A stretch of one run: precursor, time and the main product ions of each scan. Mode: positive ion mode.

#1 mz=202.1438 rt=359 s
strong (>30%): 86.097 128.107 170.118
medium (5-30%): 142.159 160.133
weak (<5%): 100.112 109.101 111.044 142.123

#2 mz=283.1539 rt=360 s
strong (>30%): 99.044 119.086 121.101 133.101 135.080 163.075 177.091 187.112 191.107 205.086 205.122 219.138 223.132 233.118 247.133 251.127 265.143 283.154
medium (5-30%): 83.049 107.086 109.065 123.080 131.086 137.096 145.101 147.080 149.096 159.117 161.096 163.112 165.091 173.096 173.133 191.070 201.127 223.096

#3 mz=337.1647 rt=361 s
strong (>30%): 171.117 203.107 213.128 231.101 231.137 259.133 273.149 291.159 301.143 319.154 337.164
medium (5-30%): 93.070 107.086 109.065 119.086 145.101 149.096 157.101 159.081 159.117 161.096 173.096 175.112 185.133 187.112 189.091 199.112 213.092 217.087 217.123 227.143 241.123 245.116 245.154 277.144 291.123

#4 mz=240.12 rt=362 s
strong (>30%): 166.087 208.097
medium (5-30%): 136.076 148.076 240.124
weak (<5%): 120.081 150.055 208.134 222.150

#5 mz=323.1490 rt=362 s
strong (>30%): 109.065 203.106 217.122 245.117 259.133 305.138 305.175 323.149
medium (5-30%): 93.070 95.049 105.070 107.086 119.086 123.081 131.085 133.101 145.101 147.081 149.096 157.102 159.081 159.117 161.096 171.117 173.096 175.112 185.096 189.128 199.112 227.107 231.102 231.138 263.128 277.144 287.128 287.164

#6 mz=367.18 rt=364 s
strong (>30%): 93.070 107.086 109.065 119.086 135.080 145.101 157.101 159.081 159.117 173.096 183.117 187.112 201.091 201.128 215.108 225.128 229.122 243.102 243.138 257.153 261.111 261.149 271.133 275.128 285.149 289.107 289.144 303.159 313.143 317.140 321.171 331.154 335.151 349.166 350.166 367.175

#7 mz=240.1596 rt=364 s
strong (>30%): 176.107 208.134 240.157
medium (5-30%): 110.060 133.101 136.076 165.128 191.107
weak (<5%): 107.086 113.096 148.112 159.081 161.084 166.086 184.097 190.123

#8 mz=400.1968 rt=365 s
strong (>30%): 245.117 259.133 287.127 301.143 305.138 319.154 333.133 337.164 347.149 347.186 351.144 365.159 365.197 383.172
medium (5-30%): 161.096 173.096 177.091 187.111 199.113 203.107 217.123 227.107 241.123 269.117 273.112 273.149 277.143 291.122 291.158 301.179 315.122 323.149 329.138 329.175 337.128 365.122

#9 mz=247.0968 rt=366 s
strong (>30%): 113.060 121.029 135.081 159.081 187.076 188.083 215.070 247.097
medium (5-30%): 95.049 107.049 119.086 125.060 131.086 137.096 141.070 144.057 145.065 145.101 147.081 153.055 159.117 161.096 165.091 173.060 173.096 187.111 191.107 201.092 201.128 219.102 229.086 229.121 233.081
weak (<5%): 105.070 121.064 173.133

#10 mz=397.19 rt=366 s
strong (>30%): 107.085 109.065 123.081 133.101 135.081 157.101 171.117 173.096 185.096 187.112 189.091 199.112 203.107 217.121 227.108 231.102 241.122 245.118 255.139 259.133 273.113 273.149 283.132 287.127 301.108 301.144 305.139 315.159 319.155 329.138 333.170 361.166 362.168 365.209 379.179 397.189

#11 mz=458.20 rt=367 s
strong (>30%): 83.050 89.060 99.044 109.065 133.086 135.080 173.096 177.091 243.103 271.133 275.128 285.117 285.145 299.128 303.123 313.106 313.143 317.139 327.123 331.118 331.155 345.134 345.172 359.149 363.144 373.126 373.168 377.159 381.155 391.135 395.172 405.148 405.193 409.145 423.161 447.347

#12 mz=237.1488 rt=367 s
strong (>30%): 237.149
medium (5-30%): 109.065 121.065 131.086 135.081 137.060 159.117 163.076 177.128 181.086 219.138
weak (<5%): 81.070 83.049 93.070 95.049 99.044 105.070 107.086 117.070 119.086 121.101 133.101 135.117 139.075 145.101 149.096 151.075 159.081 161.097 163.112 173.133 177.091 191.107 191.143 201.128 219.102

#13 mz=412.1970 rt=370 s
strong (>30%): 271.133 299.128 313.143 317.139 331.154 345.134 349.165 359.149 363.145 377.159 395.171
medium (5-30%): 93.070 99.044 107.086 109.065 119.086 161.096 185.133 187.113 189.091 203.107 211.113 225.129 229.123 243.138 257.117 257.153 285.112 285.149 289.144 299.164 303.159 331.190 335.149 359.187 377.198

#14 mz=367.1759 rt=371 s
strong (>30%): 81.070 105.070 109.065 117.091 119.086 123.080 133.101 145.101 157.102 159.117 161.096 171.117 173.097 187.112 189.091 201.091 201.128 203.107 211.113 215.108 225.128 229.123 243.102 243.138 247.132 257.117 257.155 271.133 275.128 285.149 289.144 303.159 331.154 335.152 349.166 367.175

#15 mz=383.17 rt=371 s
strong (>30%): 93.070 109.065 119.086 123.081 133.102 135.081 145.101 147.081 159.117 161.097 171.117 177.091 199.113 203.107 215.108 217.122 227.108 231.102 231.139 241.123 245.117 259.133 273.113 273.149 287.128 301.143 305.138 315.124 319.154 337.165 347.150 347.186 351.142 365.160 366.162 383.168

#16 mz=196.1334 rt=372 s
strong (>30%): 178.123 196.133
medium (5-30%): 136.076 150.091 164.071 164.107
weak (<5%): 105.070 107.086 133.065 150.128 152.107 163.053 178.078 179.085

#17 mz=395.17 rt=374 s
strong (>30%): 107.086 109.065 133.102 157.101 161.096 211.113 215.107 229.122 243.139 257.117 271.133 285.149 299.128 299.164 317.139 331.155 345.134 359.149 363.147 377.156 395.169
medium (5-30%): 93.070 105.070 119.086 123.081 145.102 159.081 159.117 173.096 185.097 187.112 225.129 239.108 253.123 267.139 313.144

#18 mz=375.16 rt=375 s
strong (>30%): 93.070 95.086 105.070 107.085 119.086 121.065 123.081 133.102 151.076 157.102 159.080 169.101 171.118 173.096 183.117 195.117 199.112 209.133 226.088 241.097 241.123 255.139 265.049 269.093 269.153 283.107 298.106 301.116 311.096 311.163 315.131 329.139 329.176 340.146 343.124 357.171

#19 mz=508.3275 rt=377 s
strong (>30%): 110.097 490.317 508.330
medium (5-30%): 81.070 89.060 93.070 99.044 109.065 119.086 123.081 416.320 434.328 472.307 473.179
weak (<5%): 79.055 81.034 83.050 91.054 95.050 95.086 105.071 107.086 109.101 133.086 133.102 135.081 137.060 151.076 157.102 159.081 171.117 211.114 287.010 381.173 409.206 447.350

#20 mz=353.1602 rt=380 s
strong (>30%): 93.070 99.044 105.070 109.065 119.086 123.080 135.081 143.086 145.102 149.096 157.102 159.117 161.096 171.118 173.097 187.112 201.092 201.128 211.112 215.107 225.857 229.122 233.117 243.138 247.133 257.118 257.153 261.148 275.128 289.144 303.124 307.154 317.138 317.175 335.149 353.159

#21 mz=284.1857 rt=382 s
strong (>30%): 125.096
medium (5-30%): 86.097 107.086 153.091 171.102 249.149
weak (<5%): 81.070 83.086 189.091 221.116 235.096 238.181 249.113 252.125 266.193 267.122 267.160

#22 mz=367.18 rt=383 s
strong (>30%): 81.070 83.049 93.070 99.044 105.070 107.086 109.065 117.055 117.091 119.086 121.040 133.102 145.101 157.101 159.117 161.096 171.117 173.096 187.112 201.091 215.107 229.122 243.139 257.118 257.154 261.149 271.133 275.128 285.149 289.143 303.159 317.140 321.170 331.155 349.169 367.176

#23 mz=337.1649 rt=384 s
strong (>30%): 157.101 231.138 259.133 273.149 291.159 319.154 337.164
medium (5-30%): 107.086 109.065 119.086 123.081 133.102 135.081 145.101 159.117 161.096 171.117 173.096 185.097 185.133 187.112 189.091 199.113 203.107 213.128 217.123 227.108 231.103 241.123 245.117 245.154 255.139 277.144 301.143 301.180 319.190

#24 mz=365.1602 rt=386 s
strong (>30%): 241.122 259.133 287.128 301.143 329.175 347.149 365.159
medium (5-30%): 83.050 107.086 109.065 119.086 135.081 145.101 157.101 159.081 159.117 171.117 173.097 185.132 199.112 203.107 213.128 217.123 227.107 243.138 245.117 255.139 269.118 269.152 273.149 287.164 301.180 305.139 319.154 329.139 347.186

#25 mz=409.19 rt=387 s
strong (>30%): 81.070 93.070 107.086 109.065 119.086 121.101 133.101 138.091 145.101 157.101 159.117 161.096 169.101 171.116 173.096 185.133 229.122 239.108 257.118 271.133 285.121 285.150 299.128 299.165 303.159 313.115 317.138 327.159 331.155 345.135 359.150 363.182 373.164 376.285 391.177 409.189

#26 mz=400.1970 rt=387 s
strong (>30%): 117.055 204.175 365.159
medium (5-30%): 101.060 115.076 145.101 149.097 173.096 199.112 213.127 217.123 227.108 231.139 241.123 245.118 259.133 263.128 273.113 273.148 277.144 287.128 291.123 291.159 301.143 305.138 315.122 319.154 323.149 333.133 333.170 337.164 347.149 347.186 351.144 365.197 383.170

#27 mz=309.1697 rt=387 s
strong (>30%): 93.070 105.070 107.086 109.065 119.086 123.081 133.101 135.081 145.101 147.081 157.101 159.117 161.097 171.117 175.112 185.097 185.133 189.091 189.128 203.107 217.122 231.101 231.137 245.117 245.154 263.128 273.149 291.123 291.159 309.168
medium (5-30%): 121.101 143.086 173.097 175.075 187.112 217.087

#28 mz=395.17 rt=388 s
strong (>30%): 173.096 257.118 271.134 281.154 299.164 317.139 331.154 377.157 395.169
medium (5-30%): 107.086 109.065 119.086 133.101 145.101 157.102 159.117 171.117 175.111 183.117 197.097 211.113 213.128 215.108 229.122 243.139 257.154 285.149 299.128 303.160 313.143 331.192 345.134 349.164 359.187 363.142 377.201

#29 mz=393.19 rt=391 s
strong (>30%): 107.085 109.065 119.086 145.102 147.081 157.101 161.097 173.097 213.128 241.123 255.139 269.118 269.154 283.133 287.128 297.148 301.144 315.123 315.160 329.175 357.170 375.182 393.191
medium (5-30%): 93.070 105.070 121.101 123.081 135.081 159.117 171.117 185.097 187.111 199.112 227.107 343.154 375.138

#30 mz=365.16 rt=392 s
strong (>30%): 347.149 365.158
medium (5-30%): 109.065 119.086 121.101 133.102 135.081 145.101 147.081 149.096 157.101 159.117 171.117 185.096 187.112 199.112 203.107 213.127 217.122 227.107 227.143 231.138 241.123 259.133 269.119 269.152 273.116 273.149 287.128 287.164 301.144 301.180 305.139 319.154 329.175 347.186

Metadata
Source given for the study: environmental samples
Acquired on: Q Exactive
Material: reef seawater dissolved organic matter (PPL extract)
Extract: solid-phase extraction (PPL)
Setting: coral reef, Moorea
Data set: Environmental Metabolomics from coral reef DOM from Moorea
